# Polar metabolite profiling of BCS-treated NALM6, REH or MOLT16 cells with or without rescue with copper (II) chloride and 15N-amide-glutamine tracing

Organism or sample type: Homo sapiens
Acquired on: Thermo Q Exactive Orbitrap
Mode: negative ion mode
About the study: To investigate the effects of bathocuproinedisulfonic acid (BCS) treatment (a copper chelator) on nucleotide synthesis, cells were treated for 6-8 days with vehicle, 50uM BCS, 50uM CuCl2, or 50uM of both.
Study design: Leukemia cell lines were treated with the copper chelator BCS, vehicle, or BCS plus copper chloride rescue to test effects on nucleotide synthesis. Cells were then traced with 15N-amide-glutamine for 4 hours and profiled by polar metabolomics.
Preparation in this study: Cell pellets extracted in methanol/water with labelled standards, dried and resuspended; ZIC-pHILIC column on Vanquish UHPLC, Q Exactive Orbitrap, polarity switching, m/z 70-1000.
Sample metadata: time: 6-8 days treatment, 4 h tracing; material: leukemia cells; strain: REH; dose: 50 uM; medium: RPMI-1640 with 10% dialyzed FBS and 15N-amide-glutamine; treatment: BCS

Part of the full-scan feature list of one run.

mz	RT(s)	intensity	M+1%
157.053	116	2.8e5	-
147.069	116	2.3e5	-
161.048	116	2.0e5	-
177.080	116	1.9e5	-
187.064	116	1.6e5	-
393.023	117	2.6e5	25
122.038	117	5.0e5	-
138.069	117	2.3e5	-
456.975	120	3.6e5	29
349.978	120	2.9e5	-
364.986	120	1.2e6	-
307.990	120	9.5e5	-
423.021	120	3.0e5	-
350.985	121	2.0e5	-
157.125	122	1.7e6	11
212.003	122	2.9e5	-
122.993	122	2.3e5	-
482.256	122	2.1e5	-
124.024	122	1.8e5	-
185.156	123	1.8e5	-
333.092	124	7.4e5	-
289.102	124	2.5e5	14
584.358	124	1.8e5	-
192.050	125	9.8e5	12
171.141	125	7.1e5	-
316.040	125	4.7e5	-
165.042	125	4.3e5	-
185.970	125	2.2e5	-
795.559	125	1.8e5	-
352.982	125	1.8e5	-
242.177	129	2.0e6	11
242.053	129	6.6e5	-
378.023	129	5.8e5	-
272.051	129	5.7e5	12
123.017	129	4.6e5	-
376.062	129	4.3e5	18
392.289	129	3.4e5	-
212.013	129	3.3e5	-
210.042	129	3.0e5	-
744.556	129	2.2e5	-
366.982	129	2.0e5	-
423.036	129	1.9e5	-
334.096	129	1.9e5	-
790.542	129	1.9e5	-
764.565	129	1.7e5	-
807.597	129	1.7e5	-
226.007	129	1.6e5	-
272.063	130	9.9e5	17
143.109	131	1.0e6	9
391.286	134	1.2e6	-
268.073	134	1.0e6	20
770.055	134	7.9e5	36
457.054	134	4.4e5	21
254.053	134	4.4e5	-
284.051	134	4.0e5	9
332.072	134	3.3e5	-
197.997	134	3.1e5	-
279.045	134	2.7e5	-
393.981	134	2.3e5	-
295.899	134	2.0e5	-
205.161	134	1.9e5	-
152.019	134	1.9e5	-
378.975	134	1.6e5	-
129.094	135	8.1e5	-
138.988	135	1.8e5	-
185.120	135	1.6e5	-
394.966	136	2.3e6	14
257.982	136	1.2e6	12
228.161	136	2.2e5	-
323.035	136	1.7e5	-
133.054	138	3.9e5	-
92.026	138	3.5e5	-
120.022	138	2.3e5	-
150.032	138	1.6e5	-
570.041	139	3.4e5	-
108.022	141	1.8e5	-
646.987	142	1.7e6	30
446.972	142	1.5e6	-
255.061	142	2.6e5	-
547.079	142	1.7e5	32
503.983	143	5.7e5	21
151.011	144	5.2e5	-
458.069	144	3.2e5	25
276.012	144	3.1e5	29
232.926	144	1.9e5	-
236.003	145	1.9e6	12
115.078	145	1.6e6	-
125.990	145	1.5e6	-
192.014	145	1.2e6	-
141.984	145	1.2e6	-
201.974	145	1.2e6	-
126.997	145	1.1e6	-
279.993	145	8.4e5	16
197.013	145	7.5e5	-
127.987	145	6.3e5	-
143.981	145	4.4e5	-
171.104	145	3.8e5	-
128.995	145	3.8e5	-
112.988	145	2.6e5	-
206.005	145	2.6e5	-
199.010	145	2.5e5	-
362.046	145	1.8e5	12
277.029	146	1.2e6	12
505.123	146	2.1e5	14
396.034	146	2.1e5	-
107.063	147	2.6e6	14
518.052	147	1.9e6	28
253.047	147	1.9e6	-
515.982	147	1.5e6	17
491.106	147	1.3e6	26
334.051	147	1.1e6	-
167.048	147	1.1e6	-
150.045	147	1.0e6	-
122.027	147	1.0e6	-
117.048	147	9.2e5	-
584.110	147	9.1e5	46
134.050	147	9.0e5	-
153.024	147	8.9e5	-
497.094	147	8.0e5	24
105.047	147	7.3e5	-
274.003	147	7.1e5	18
119.027	147	7.0e5	-
112.042	147	6.5e5	-
95.025	147	6.0e5	-
220.019	147	5.9e5	-
258.008	147	5.6e5	-
561.149	147	5.4e5	12
139.053	147	5.3e5	-
94.030	147	5.1e5	-
527.035	147	4.5e5	-
140.037	147	4.4e5	-
123.022	147	4.3e5	-
129.058	147	4.1e5	-
118.043	147	4.0e5	-
93.046	147	3.7e5	-
526.167	147	3.6e5	-
171.069	147	3.5e5	-
265.149	147	3.2e5	-
677.052	147	3.1e5	-
278.013	147	3.0e5	-
312.997	147	2.9e5	-
238.050	147	2.8e5	-
207.013	147	2.5e5	-
172.053	147	2.3e5	-
267.063	147	2.3e5	-
185.988	147	2.1e5	-
623.095	147	2.1e5	-
189.079	147	2.1e5	-
438.992	147	2.0e5	-
385.035	147	2.0e5	-
267.100	147	1.9e5	-
471.993	147	1.9e5	-
164.060	147	1.9e5	-
623.981	147	1.9e5	-
435.063	147	1.7e5	-
137.037	148	1.3e6	-
108.047	148	1.8e5	-
509.117	148	1.6e5	-
182.988	151	2.0e6	6
149.999	151	1.4e6	-
132.058	151	6.8e5	-
194.012	151	6.8e5	-
135.067	151	4.5e5	-
106.018	151	4.1e5	-
620.041	151	2.6e5	-
277.084	151	2.4e5	-
183.996	151	2.1e5	-
337.992	151	2.0e5	-
135.076	151	1.9e5	-
165.998	151	1.8e5	-
177.032	153	9.3e5	-
147.058	153	9.3e5	-
135.017	153	7.0e5	-
145.054	153	6.0e5	-
591.160	153	5.4e5	35
159.069	153	2.9e5	-
290.991	153	2.8e5	-
157.088	153	2.8e5	-
96.009	153	2.4e5	-
235.073	153	2.1e5	-
232.926	153	2.0e5	-
139.025	153	1.8e5	-
120.022	154	2.4e5	-
109.042	156	2.5e6	-
91.030	156	1.1e6	-
107.038	156	7.8e5	-
92.026	156	6.1e5	-
111.058	156	5.2e5	-
223.986	156	5.0e5	-
82.030	156	4.2e5	-
110.038	156	3.5e5	-
107.026	156	2.8e5	-
138.069	156	2.5e5	-
108.022	156	1.8e5	-
245.972	159	2.3e5	-
509.117	159	2.2e5	-
143.073	159	1.9e5	-
261.938	160	5.9e5	-
229.024	160	2.5e5	-
366.057	160	1.9e5	10
392.057	160	1.8e5	-
258.008	161	2.1e5	-
135.064	161	1.3e6	-
136.055	161	1.2e6	-
135.053	161	8.9e5	-
126.013	161	7.2e5	-
135.099	161	4.9e5	-
148.053	161	4.8e5	-
257.982	161	4.6e5	18
135.065	161	4.6e5	-
219.078	161	4.3e5	-
163.064	161	4.2e5	-
122.038	161	4.2e5	-
125.037	161	3.5e5	-
162.069	161	3.3e5	-
150.069	161	3.3e5	-
210.024	161	3.1e5	-
135.048	161	2.7e5	-
192.068	161	2.7e5	-
353.100	161	2.6e5	-
157.053	161	2.4e5	-
175.064	161	2.3e5	-
128.010	161	2.3e5	-
101.061	161	2.2e5	-
164.048	161	2.1e5	-
152.048	161	2.0e5	-
147.069	161	1.9e5	-
163.053	163	1.2e6	-
646.987	163	1.1e6	-
413.943	163	7.8e5	16
552.095	163	7.3e5	26
247.073	163	7.0e5	-
310.003	163	6.0e5	14
172.959	163	3.9e5	-
224.979	163	2.8e5	-
846.588	163	2.8e5	-
154.949	163	2.4e5	-
266.013	163	2.0e5	-
260.050	163	1.9e5	-
204.079	163	1.8e5	-
177.079	163	1.8e5	-
520.071	163	1.7e5	-
160.053	163	1.7e5	-
170.011	164	4.7e5	-
260.035	164	2.7e5	-
232.926	164	1.6e5	-
93.035	166	1.8e5	-
115.042	167	1.6e5	-
260.531	169	2.2e5	-
325.051	172	2.0e5	-
577.090	173	8.3e5	28
181.063	173	5.9e5	-
563.020	173	5.8e5	-
265.029	173	5.8e5	13
295.040	173	4.9e5	-
309.019	173	3.9e5	-
407.002	173	3.7e5	-
519.070	173	3.5e5	-
190.056	173	2.5e5	-
135.065	173	2.3e5	-
399.943	173	1.9e5	-
100.041	175	7.9e5	-
340.033	175	7.1e5	14
260.029	175	4.7e5	-
144.032	175	4.3e5	-
197.978	175	1.8e5	-
259.533	176	1.8e6	-
121.031	176	1.4e6	-
107.038	176	5.4e5	-
145.054	176	4.4e5	-
122.038	176	4.2e5	-
548.063	176	4.1e5	22
84.009	176	3.6e5	-
353.050	176	3.3e5	21
164.048	176	3.1e5	-
152.048	176	3.0e5	-
116.037	176	2.8e5	-
175.064	176	2.6e5	-
137.074	176	2.5e5	-
522.084	176	2.4e5	24
341.026	176	2.2e5	-
189.079	176	2.2e5	-
107.026	176	2.2e5	-
149.048	176	2.2e5	-
679.068	176	1.9e5	-
195.042	176	1.9e5	-
166.063	176	1.9e5	-
179.058	176	1.7e5	-
179.991	176	1.7e5	-
354.030	177	2.2e5	11
650.041	177	1.8e5	34
366.971	179	1.6e6	-
533.993	179	3.1e5	29
135.100	179	2.7e5	-
199.992	179	2.3e5	-
178.985	179	2.1e5	-
198.987	179	1.9e5	-
191.048	179	1.8e5	-
368.966	179	1.7e5	-
137.026	179	1.7e5	-
397.948	181	1.5e6	13
209.058	181	1.4e6	12
253.047	181	7.5e5	-
179.048	181	6.6e5	-
219.042	181	2.5e5	-
197.997	181	2.4e5	-
198.042	181	2.0e5	-
154.949	181	1.9e5	-
526.133	181	1.9e5	-
147.069	181	1.8e5	-
162.069	181	1.8e5	-
166.986	181	1.6e5	-
131.038	182	3.4e5	-
299.042	182	1.7e5	-
116.027	182	1.6e5	-
136.055	185	3.8e5	-
124.996	185	3.2e5	-
113.001	185	1.7e5	-
578.073	186	2.1e5	-
202.037	187	2.5e5	-
197.979	187	2.2e5	-
151.007	187	2.0e5	-
122.004	187	1.9e5	-
179.992	187	1.8e5	-
151.995	187	1.7e5	-
108.005	187	1.7e5	-
178.985	187	1.6e5	-
447.975	188	8.7e5	-
220.020	188	6.2e5	-
564.004	188	4.2e5	28
448.966	188	3.4e5	28
224.979	188	2.8e5	-
340.014	191	3.9e5	-
491.885	192	2.3e5	-
126.970	192	1.6e6	-
122.004	192	2.0e5	-
545.045	195	1.8e5	15
172.959	197	6.4e5	-
443.096	197	6.2e5	21
441.080	197	2.9e5	-
392.987	197	2.9e5	-
204.977	197	2.6e5	-
113.037	197	2.4e5	-
184.009	197	2.3e5	-
159.069	197	2.2e5	-
380.056	197	2.0e5	-
229.977	197	1.7e5	-
152.973	198	2.6e6	-
147.022	198	1.9e6	-
209.004	198	1.6e6	-
175.026	198	1.4e6	-
290.980	198	1.4e6	17
490.882	198	1.4e6	-
117.021	198	1.3e6	-
89.025	198	1.3e6	-
150.991	198	1.2e6	-
154.016	198	9.8e5	-
193.063	198	9.2e5	-
132.058	198	8.7e5	-
461.909	198	8.5e5	-
186.006	198	7.8e5	-
260.923	198	7.6e5	-
152.001	198	5.2e5	-
71.014	198	4.9e5	-
122.038	198	4.8e5	-
370.036	198	4.5e5	-
124.053	198	4.4e5	-
123.022	198	4.1e5	-
171.069	198	4.1e5	-
442.933	198	3.9e5	27
133.054	198	3.4e5	-
152.037	198	3.3e5	-
232.926	198	3.2e5	-
287.998	198	2.9e5	-
135.022	198	2.3e5	-
199.962	198	2.0e5	-
112.006	198	1.8e5	-
230.995	198	1.8e5	-
167.000	198	1.8e5	-
325.051	198	1.8e5	-
124.005	198	1.7e5	-
437.013	198	1.7e5	-
151.965	200	1.4e6	-
161.991	200	1.4e6	-
135.032	200	1.1e6	-
161.011	200	7.9e5	-
396.999	201	2.3e6	18
378.989	201	2.1e6	14
138.988	201	1.8e6	-
122.009	201	1.1e6	-
256.047	201	9.7e5	12
220.020	201	7.7e5	-
194.012	201	6.8e5	-
462.900	201	4.6e5	-
195.005	201	4.4e5	-
171.989	201	3.7e5	-
552.937	201	3.4e5	-
107.038	201	3.2e5	-
492.878	201	3.1e5	-
140.001	201	3.1e5	-
